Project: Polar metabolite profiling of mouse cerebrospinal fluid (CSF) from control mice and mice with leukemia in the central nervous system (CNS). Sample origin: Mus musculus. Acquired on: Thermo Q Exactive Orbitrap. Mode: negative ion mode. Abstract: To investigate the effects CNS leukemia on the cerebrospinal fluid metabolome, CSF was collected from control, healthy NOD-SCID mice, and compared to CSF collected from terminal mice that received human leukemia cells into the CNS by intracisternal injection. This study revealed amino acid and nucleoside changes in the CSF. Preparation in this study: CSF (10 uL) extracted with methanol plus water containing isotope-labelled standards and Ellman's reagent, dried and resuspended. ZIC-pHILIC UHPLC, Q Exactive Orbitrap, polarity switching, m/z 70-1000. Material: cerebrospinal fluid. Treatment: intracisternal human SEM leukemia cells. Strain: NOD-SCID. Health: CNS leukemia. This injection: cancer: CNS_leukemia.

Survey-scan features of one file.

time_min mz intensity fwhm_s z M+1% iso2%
10.38 306.986 2.0e7 3 1 12 8
10.38 257.982 7.1e6 3 - - -
10.38 426.938 5.9e6 3 - - -
10.39 191.020 2.1e8 21 1 7 1
10.39 209.030 6.8e7 16 1 7 2
10.39 87.009 4.2e7 11 1 4 -
10.39 402.062 6.4e6 11 1 21 5
10.42 147.030 1.9e8 22 1 6 -
10.44 129.019 2.3e8 24 1 6 -
10.44 425.039 5.8e7 14 1 13 -
10.44 407.028 5.3e7 15 - - -
10.44 111.009 3.9e7 22 1 6 -
10.44 101.024 3.0e7 19 - - -
10.44 424.042 1.5e7 14 - - -
10.44 100.040 1.4e7 6 - - -
10.44 406.032 1.4e7 15 - - -
10.44 85.030 1.1e7 16 1 5 -
10.44 89.024 9.8e6 40 - - -
10.44 417.053 7.9e6 13 1 13 -
10.44 83.014 5.7e6 22 - - -
10.49 408.032 7.2e6 15 - - -
10.50 163.025 1.8e8 8 1 6 1
10.50 99.009 2.4e7 16 - - -
10.52 207.015 1.9e8 16 1 7 -
10.52 75.009 7.7e7 11 1 3 1
10.52 105.019 7.3e7 14 - - -
10.52 116.035 5.8e6 25 - - -
10.55 415.037 3.7e7 12 1 15 3
10.55 422.027 2.5e7 13 - - -
10.55 100.040 1.8e7 16 1 5 -
10.55 127.004 1.6e7 19 1 5 -
10.55 245.972 1.6e7 13 1 8 4
10.55 399.043 8.7e6 14 - - -
10.57 423.023 9.6e7 13 1 13 -
10.58 128.035 1.8e7 108 - - -
10.60 105.019 1.1e8 5 - - -
10.60 135.030 6.8e7 6 - - -
10.60 394.966 5.6e7 3 1 16 8
10.63 145.014 2.3e7 19 - - -
10.63 101.024 2.1e7 5 - - -
